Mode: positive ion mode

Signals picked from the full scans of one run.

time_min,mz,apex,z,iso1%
1.87,109.027,2.3e1,-,-
1.87,176.967,2.0e1,-,-
1.90,177.058,3.2e1,-,-
1.92,452.135,2.3e1,-,-
1.97,410.003,1.7e1,-,-
1.97,267.901,1.3e1,-,-
1.99,144.964,1.1e1,-,-
2.01,130.965,2.1e1,-,-
2.02,450.113,2.0e1,-,-
2.04,402.031,2.6e1,-,-
2.04,363.001,2.4e1,-,-
2.04,239.978,2.3e1,-,-
2.04,383.835,1.7e1,-,-
2.04,103.964,1.6e1,-,-
2.04,109.969,1.3e1,-,-
2.06,361.003,3.0e1,-,-
2.06,179.072,1.1e1,-,-
2.07,127.040,3.1e1,-,-
2.07,130.048,2.5e1,-,-
2.07,313.896,1.0e1,-,-
2.07,108.516,8.1e0,-,-
2.09,241.152,1.5e1,-,-
2.09,101.508,1.5e1,-,-
2.09,119.959,1.4e1,-,-
2.11,114.961,2.7e1,-,-
2.11,264.084,1.7e1,-,-
2.11,110.979,1.6e1,-,-
2.11,135.970,1.3e1,-,-
2.11,126.966,1.1e1,-,-
2.11,102.967,9.5e0,-,-
2.13,146.958,1.1e1,-,-
2.14,341.812,9.1e0,-,-
2.16,308.086,2.8e1,-,-
2.16,223.063,1.7e1,-,-
2.18,128.952,2.3e1,-,-
2.18,112.954,1.2e1,-,-
2.18,118.962,7.6e0,-,-
2.21,283.052,6.1e0,-,-
2.23,103.960,1.4e1,-,-
2.24,130.965,2.0e1,-,-
2.24,124.957,1.5e1,-,-
2.26,125.966,3.1e1,-,-
2.26,146.961,1.4e1,-,-
2.26,155.973,9.1e0,-,-
2.26,343.805,8.1e0,-,-
2.28,380.840,2.2e1,-,-
2.28,386.834,1.3e1,-,-
2.28,100.976,7.2e0,-,-
2.30,133.973,2.7e1,-,-
2.30,147.951,1.6e1,-,-
2.30,189.121,7.1e0,-,-
2.31,144.960,1.4e1,-,-
2.31,448.138,1.0e1,-,-
2.33,113.962,2.7e1,-,-
2.33,126.965,1.1e1,-,-
2.33,108.514,8.1e0,-,-
2.35,297.081,2.7e1,1,34
2.35,313.907,1.4e1,-,-
2.35,100.954,1.2e1,-,-
2.36,161.967,9.1e0,-,-
2.36,341.814,6.1e0,-,-
2.38,119.956,1.1e1,-,-
2.40,153.959,1.7e1,-,-
2.41,116.972,1.2e1,-,-
2.50,282.054,8.1e0,-,-
2.52,142.991,3.2e1,-,-
2.53,147.951,1.6e1,-,-
2.55,100.954,2.1e1,-,-
2.55,382.836,2.0e1,-,-
2.57,108.961,1.7e1,-,-
2.57,124.958,9.1e0,-,-
2.60,130.048,1.1e1,-,-
2.62,158.000,1.2e1,-,-
2.64,182.966,2.2e1,-,-
2.64,113.019,1.9e1,-,-
2.64,147.075,1.5e1,-,-
2.64,298.081,1.2e1,-,-
2.67,130.054,2.0e1,-,-
2.67,155.003,1.9e1,-,-
2.69,380.836,1.8e1,-,-
2.69,135.971,1.3e1,-,-
2.70,297.087,2.7e1,-,-
2.70,114.967,2.1e1,-,-
2.70,147.948,2.0e1,-,-
2.70,118.960,1.3e1,-,-
2.70,103.963,9.1e0,-,-
2.74,126.971,1.3e1,-,-
2.75,538.117,7.1e0,-,-
2.79,155.968,1.3e1,-,-
2.82,130.968,2.2e1,-,-
2.82,100.960,2.1e1,-,-
2.82,116.966,2.0e1,-,-
2.84,142.959,1.3e1,-,-
2.84,157.999,1.2e1,-,-
2.84,108.516,1.2e1,-,-
2.84,223.067,1.1e1,-,-
2.86,111.017,2.0e1,-,-
2.86,147.952,1.7e1,-,-
2.86,145.056,1.3e1,-,-
2.87,379.835,9.7e0,-,-
2.89,103.964,7.1e0,-,-
2.89,128.028,4.7e0,-,-
2.91,102.506,1.1e1,-,-
2.91,153.956,8.7e0,-,-
2.92,382.844,1.8e1,-,-
2.94,281.053,1.6e1,-,-
2.94,124.956,1.1e1,-,-
2.96,142.994,2.5e1,-,-
2.96,112.955,1.4e1,-,-
2.96,121.961,5.1e0,-,-
3.01,297.081,3.0e1,-,-
3.01,100.955,1.7e1,-,-
3.01,119.959,1.4e1,-,-
3.01,155.006,1.3e1,-,-
3.01,161.967,1.2e1,-,-
3.01,391.267,1.1e1,-,-
3.01,133.928,6.1e0,-,-
3.01,263.895,5.1e0,-,-
3.03,114.968,2.4e1,-,-
3.03,380.845,2.2e1,-,-
3.03,110.975,1.0e1,-,-
3.04,182.962,2.8e1,-,-
3.04,178.988,1.7e1,-,-
3.04,221.084,1.1e1,-,-
3.06,118.963,1.8e1,-,-
3.06,102.011,4.7e0,-,-
3.08,125.962,2.5e1,-,-
3.08,439.763,8.1e0,-,-
3.09,158.002,2.0e1,-,-
3.09,379.845,1.1e1,-,-
3.09,313.901,1.0e1,-,-
3.11,135.971,2.3e1,-,-
3.11,147.947,2.3e1,-,-
3.11,381.841,1.4e1,-,-
3.11,153.961,1.2e1,-,-
3.11,236.945,1.0e1,-,-
3.11,118.954,8.4e0,-,-
3.13,125.965,2.7e1,-,-
3.13,383.843,1.7e1,-,-
3.13,384.840,1.7e1,-,-
3.13,112.958,1.4e1,-,-
3.15,128.950,1.9e1,-,-
3.15,155.970,1.0e1,-,-
3.16,185.923,8.1e0,-,-
3.18,187.925,1.4e1,-,-
3.18,109.964,1.4e1,-,-
3.20,113.938,9.2e0,-,-
3.23,128.954,2.1e1,-,-
3.26,127.040,3.1e1,-,-
3.26,161.968,1.1e1,-,-
3.33,110.976,1.2e1,-,-
3.35,386.838,1.1e1,-,-
3.35,128.034,1.0e1,-,-
3.38,178.994,2.1e1,-,-
3.38,181.926,1.2e1,-,-
3.40,144.963,1.6e1,-,-
3.42,185.923,1.3e1,-,-
3.43,147.077,1.0e1,-,-
3.45,127.040,3.1e1,-,-
3.45,149.933,8.1e0,-,-
3.47,162.065,2.3e1,-,-
3.47,297.083,2.3e1,-,-
3.47,184.923,1.2e1,-,-
3.50,147.947,1.3e1,-,-
3.52,313.895,1.4e1,-,-
3.54,267.898,1.5e1,-,-
3.54,179.070,1.1e1,-,-
3.54,388.854,7.1e0,-,-
3.55,119.958,1.8e1,-,-
3.55,195.927,8.0e0,-,-
3.57,112.014,1.4e1,-,-
3.57,109.513,5.1e0,-,-
3.59,154.998,1.8e1,-,-
3.59,155.971,1.3e1,-,-
3.59,161.970,1.0e1,-,-
3.62,385.835,9.1e0,-,-
3.64,182.960,2.2e1,-,-
3.66,176.970,1.9e1,-,-
3.66,355.106,1.5e1,-,-
3.66,102.504,1.0e1,-,-
3.67,126.968,1.6e1,-,-
3.69,161.061,2.6e1,-,-
3.69,789.215,1.7e1,-,-
3.71,159.965,3.2e1,-,-
3.72,159.969,3.2e1,-,-
3.72,185.987,2.1e1,-,-
3.74,128.952,2.4e1,-,-
3.74,135.970,2.0e1,-,-
3.74,112.958,1.6e1,-,-
3.76,108.905,6.1e0,-,-
3.78,267.891,1.4e1,-,-
3.78,146.957,8.1e0,-,-
3.79,156.971,1.6e1,-,-
3.79,147.953,1.4e1,-,-
3.79,181.923,1.1e1,-,-
3.79,102.007,9.1e0,-,-
3.81,108.515,1.1e1,-,-
3.81,386.837,1.1e1,-,-
3.83,124.955,1.4e1,-,-
3.84,131.051,2.7e1,-,-
3.84,163.074,2.3e1,-,-
3.84,297.082,1.7e1,-,-
3.84,391.280,1.2e1,-,-
3.86,110.975,1.6e1,-,-
3.86,377.828,1.1e1,-,-
3.86,195.066,1.0e1,-,-
3.86,223.059,1.0e1,-,-
3.88,178.991,2.7e1,-,-
3.88,128.950,2.0e1,-,-
3.88,185.929,1.4e1,-,-
3.89,281.051,1.6e1,-,-
3.89,378.844,7.1e0,-,-
3.91,126.967,1.1e1,-,-
3.93,382.837,1.6e1,-,-
3.95,142.991,2.9e1,-,-
3.96,129.053,1.6e1,-,-
3.98,365.035,2.6e1,-,-
3.98,335.022,1.6e1,-,-
3.98,128.032,1.3e1,-,-
4.05,102.507,1.4e1,-,-
4.06,109.968,1.5e1,-,-
4.06,108.517,1.1e1,-,-
4.08,125.964,3.2e1,-,-
4.08,380.836,1.3e1,-,-
4.08,103.961,1.1e1,-,-
4.10,185.982,2.0e1,-,-
4.10,155.003,1.5e1,-,-
4.10,181.921,8.1e0,-,-
4.10,236.936,6.1e0,-,-
4.10,144.988,6.0e0,-,-
4.12,142.991,2.9e1,-,-
4.12,135.972,1.8e1,-,-
4.13,128.951,2.2e1,-,-
4.13,100.957,1.9e1,-,-
4.15,108.961,2.3e1,-,-
4.15,178.987,1.9e1,-,-
4.15,101.098,5.4e0,-,-
4.17,537.188,2.7e1,-,-
4.20,130.968,2.1e1,-,-
4.20,223.982,7.1e0,-,-
4.22,129.052,2.6e1,-,-
4.22,178.991,2.1e1,-,-
4.22,126.966,2.0e1,-,-
4.22,153.960,1.4e1,-,-
4.22,223.062,9.1e0,-,-
4.34,297.079,2.2e1,-,-
4.34,112.954,1.6e1,-,-
4.34,109.971,1.1e1,-,-
4.35,187.928,2.1e1,-,-
4.35,561.068,8.7e0,-,-
4.37,102.507,1.5e1,-,-
4.37,146.958,1.1e1,-,-
4.39,155.970,1.1e1,-,-
4.39,185.925,9.1e0,-,-
4.40,100.960,2.5e1,-,-
4.40,135.971,1.9e1,-,-
4.40,181.921,1.1e1,-,-
4.42,382.839,1.6e1,-,-
4.44,384.839,1.5e1,-,-
4.44,108.517,1.3e1,-,-
4.49,383.837,1.2e1,-,-
4.51,680.897,2.6e1,-,-
4.51,127.040,2.0e1,-,-
4.52,281.047,1.2e1,-,-
4.54,187.085,2.6e1,-,-
4.54,909.923,2.3e1,-,-
4.57,155.002,1.8e1,-,-
4.59,178.988,2.3e1,-,-
4.59,153.955,1.3e1,-,-
4.61,102.088,6.1e0,-,-
4.63,302.860,1.3e1,-,-
4.63,377.856,1.2e1,-,-
4.63,102.014,7.6e0,-,-
4.64,144.958,7.2e0,-,-
4.66,187.925,2.2e1,-,-
4.66,380.844,1.6e1,-,-
4.66,109.026,1.0e1,-,-
4.68,297.079,2.1e1,-,-
4.68,149.933,1.8e1,-,-
4.68,116.971,1.6e1,-,-
4.68,313.903,1.5e1,-,-
4.68,155.970,1.2e1,-,-
4.68,223.987,1.1e1,-,-
4.69,611.149,3.1e1,-,-
4.69,577.137,2.1e1,-,-
4.69,382.844,1.4e1,-,-
4.71,281.051,1.6e1,-,-
4.73,149.022,8.1e0,-,-
4.74,606.274,2.6e1,-,-
4.74,130.964,2.4e1,-,-
4.74,603.211,1.1e1,-,-
4.74,158.005,1.1e1,-,-
4.76,597.166,1.5e1,-,-
4.76,108.516,1.5e1,-,-
4.78,289.062,2.0e1,-,-
4.78,126.966,1.3e1,-,-
4.78,298.854,1.0e1,-,-
4.80,544.013,1.2e1,-,-
4.80,211.432,1.1e1,-,-
4.80,155.966,9.1e0,-,-
4.80,111.519,7.1e0,-,-
4.81,448.106,2.8e1,-,-
4.81,178.990,2.3e1,-,-
4.81,179.071,2.2e1,-,-
4.81,158.000,1.5e1,-,-
4.81,302.852,1.4e1,-,-
4.81,146.956,7.1e0,-,-
4.83,381.836,1.0e1,-,-
4.85,128.950,2.3e1,-,-
4.85,384.837,1.1e1,-,-
4.86,184.925,2.1e1,-,-
4.86,651.080,1.2e1,-,-
4.88,267.893,2.3e1,-,-
4.88,144.963,8.2e0,-,-
4.90,185.984,2.1e1,-,-
4.90,185.925,1.9e1,-,-
4.90,181.923,1.7e1,-,-
4.90,126.969,1.7e1,-,-
4.90,570.115,1.3e1,-,-
4.90,295.893,8.1e0,-,-
4.90,243.881,8.1e0,-,-
4.91,100.960,2.8e1,-,-
4.93,454.049,3.0e1,-,-
4.93,626.187,2.2e1,-,-
4.93,356.119,1.6e1,-,-
4.93,153.964,1.2e1,-,-
4.93,108.905,8.1e0,-,-
4.97,158.001,1.9e1,-,-
4.97,149.929,1.2e1,-,-
4.97,103.960,1.2e1,-,-
4.97,302.847,1.1e1,-,-
4.97,249.062,1.0e1,-,-
4.98,128.952,3.0e1,-,-
5.00,108.962,2.8e1,-,-
5.00,177.054,2.0e1,-,-
5.00,156.993,1.5e1,-,-
5.00,118.960,1.3e1,-,-
5.00,179.989,1.0e1,-,-
5.00,241.885,6.1e0,-,-
5.02,182.189,3.1e1,-,-
5.02,309.094,2.7e1,-,-
5.02,102.505,1.9e1,-,-
5.02,124.957,1.5e1,-,-
5.02,303.859,1.0e1,-,-
5.03,126.964,1.4e1,-,-
5.03,719.192,1.3e1,-,-
5.03,111.520,8.1e0,-,-
5.05,470.060,2.4e1,-,-
5.05,304.856,1.8e1,-,-
5.08,298.852,1.3e1,-,-
5.08,382.843,1.2e1,-,-
5.10,205.097,1.9e1,-,-
5.10,155.003,1.8e1,-,-
5.10,160.074,1.6e1,-,-
5.10,259.845,9.1e0,-,-
5.12,178.993,2.4e1,-,-
5.12,386.841,8.1e0,-,-
5.14,182.962,3.2e1,-,-
5.15,135.969,2.3e1,-,-
5.15,102.010,8.6e0,-,-
5.15,108.903,6.0e0,-,-
5.17,117.930,1.5e1,-,-
5.17,223.989,1.4e1,-,-
5.17,102.509,1.0e1,-,-
5.17,100.072,8.1e0,-,-
5.17,195.990,5.1e0,-,-
5.19,185.983,2.0e1,-,-
5.19,373.123,1.5e1,-,-
5.19,391.287,1.3e1,-,-
5.20,114.965,2.8e1,-,-
5.20,281.051,2.6e1,-,-
5.20,112.956,2.1e1,-,-
5.20,297.082,2.0e1,-,-
5.20,181.924,1.7e1,-,-
5.20,100.954,1.7e1,-,-
5.20,243.886,1.3e1,-,-
5.20,124.958,1.2e1,-,-
5.20,101.092,7.0e0,-,-
5.22,130.965,2.7e1,-,-
5.22,142.960,1.9e1,-,-
5.22,100.433,7.1e0,-,-
5.24,153.126,1.2e1,-,-
5.24,595.150,1.1e1,-,-
5.24,113.937,9.4e0,-,-
5.25,127.040,1.7e1,-,-
5.25,149.934,1.4e1,-,-
5.25,304.975,1.1e1,-,-
5.25,517.166,1.1e1,-,-
5.25,384.835,9.1e0,-,-
5.25,326.839,5.1e0,-,-
5.31,145.049,3.0e1,-,-
5.31,126.966,1.6e1,-,-
5.31,968.307,1.5e1,-,-
5.31,223.984,1.2e1,-,-
5.31,243.880,1.1e1,-,-
5.32,187.923,2.3e1,-,-
5.32,401.148,7.1e0,-,-
5.36,517.184,1.6e1,-,-
5.37,188.974,1.1e1,-,-
5.37,189.928,1.1e1,-,-
